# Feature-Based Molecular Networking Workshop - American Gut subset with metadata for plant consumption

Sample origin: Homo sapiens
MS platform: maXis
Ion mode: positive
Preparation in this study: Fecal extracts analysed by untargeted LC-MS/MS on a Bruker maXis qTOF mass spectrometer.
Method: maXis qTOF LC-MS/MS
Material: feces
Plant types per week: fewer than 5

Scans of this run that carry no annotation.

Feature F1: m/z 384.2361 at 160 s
m/e  abundance
80.0556  189
87.0459  83
89.0605  999
90.0626  39
102.0675  196
111.0739  53
120.0814  44
124.0802  112
129.0521  24
131.0717  36
133.0865  735
138.0612  23
142.0917  22
144.0777  28
146.0942  77
155.0994  69
164.1039  23
177.1124  276
194.0518  23
225.0668  25
251.0799  28
365.2005  23

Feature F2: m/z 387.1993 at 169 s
m/e  abundance
86.0989  21
89.0606  41
95.0496  24
95.0872  56
107.9660  23
115.0913  29
119.0876  28
133.8257  24
144.0738  21
147.1209  22
165.1069  27
167.0731  21
170.0048  26
174.1181  24
176.9411  24
194.0813  21
196.0881  28
221.1548  29
265.1636  35
275.0410  24
385.1000  26
387.1990  999

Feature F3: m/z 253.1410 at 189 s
m/e  abundance
87.0474  66
109.0667  97
129.0543  72
131.0838  86
139.0745  105
171.0808  144
172.9856  91
184.0443  61
189.0128  80
238.1309  94
253.1391  999

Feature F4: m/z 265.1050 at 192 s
m/e  abundance
125.0954  89
162.1353  105
179.0901  109
187.1311  69
201.1435  93
202.1177  105
219.0658  85
222.1418  49
223.1465  170
265.1038  999

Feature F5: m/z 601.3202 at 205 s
m/e  abundance
89.0620  66
105.0681  24
111.0836  21
117.0887  34
129.0681  19
133.0838  35
199.1262  20
215.1258  28
219.1323  18
244.1495  35
245.1503  25
251.1506  18
253.1046  22
383.2026  23
413.2181  19
481.2758  24
540.2576  18
554.4827  18
566.3094  17
599.2673  210
599.3156  42
601.3190  999

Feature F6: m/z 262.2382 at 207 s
m/e  abundance
88.0773  42
98.9765  22
104.0720  38
109.0603  11
118.0825  33
121.0610  24
122.0838  44
122.1306  6
124.0923  15
171.1161  11
200.2049  26
207.1709  9
214.2178  203
215.2188  67
262.2360  999

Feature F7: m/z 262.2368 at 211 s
m/e  abundance
81.0718  75
97.1043  43
108.0561  45
118.0858  139
120.0023  73
120.0917  24
121.0688  62
122.0799  60
157.0497  68
168.0925  53
196.9195  62
213.7598  58
214.2171  462
215.2192  152
244.0945  45
262.2358  999

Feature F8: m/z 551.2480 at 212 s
m/e  abundance
95.0863  152
115.0535  97
117.0683  97
129.0717  91
130.0799  99
131.0486  97
131.0894  128
132.0894  119
133.1038  121
143.0868  92
145.1001  117
157.1024  106
167.0810  103
173.1339  205
371.1841  119
411.2406  100
431.2169  199
491.2225  240
492.2285  102
493.2391  86
548.3517  138
551.2474  999

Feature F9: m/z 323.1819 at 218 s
m/e  abundance
105.0719  521
107.0833  282
123.1136  324
128.0626  213
143.0793  265
147.0821  290
153.0954  290
180.1467  248
181.1595  342
205.1201  265
205.1597  256
249.1668  299
249.2269  256
257.1332  282
260.2011  239
262.1874  307
263.1616  999
264.1642  265
265.1465  418
299.0607  222
306.2079  273
321.1687  794

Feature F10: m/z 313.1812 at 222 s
m/e  abundance
79.0571  392
81.0361  337
85.1022  509
91.0528  558
95.0850  576
105.0708  294
109.1037  638
121.1017  325
123.0798  282
129.0664  276
131.0888  466
133.1018  441
135.1163  558
143.0830  398
149.0947  447
159.0161  392
163.1162  245
175.1117  313
271.1308  245
277.2310  343
293.2168  300
313.1848  999

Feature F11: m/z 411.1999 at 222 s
m/e  abundance
79.0549  117
93.0695  90
119.0852  71
123.0820  47
131.0879  50
133.1008  73
135.1100  48
139.1123  48
149.1318  59
159.0761  51
181.1393  62
188.1030  53
189.1661  60
290.1541  61
292.1738  51
337.2385  49
349.1955  212
351.1767  380
352.1747  48
406.1688  92
409.2192  999
411.1958  901

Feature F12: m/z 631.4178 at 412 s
m/e  abundance
87.0463  16
119.0851  10
121.1017  20
155.0979  10
157.1196  10
169.1026  10
171.1214  20
173.1154  23
229.1883  9
261.2092  12
307.2479  11
309.2775  10
311.2948  283
312.2980  11
319.1424  15
363.1614  29
399.1939  13
401.3850  9
526.4068  10
571.4209  33
629.4238  315
631.4197  999
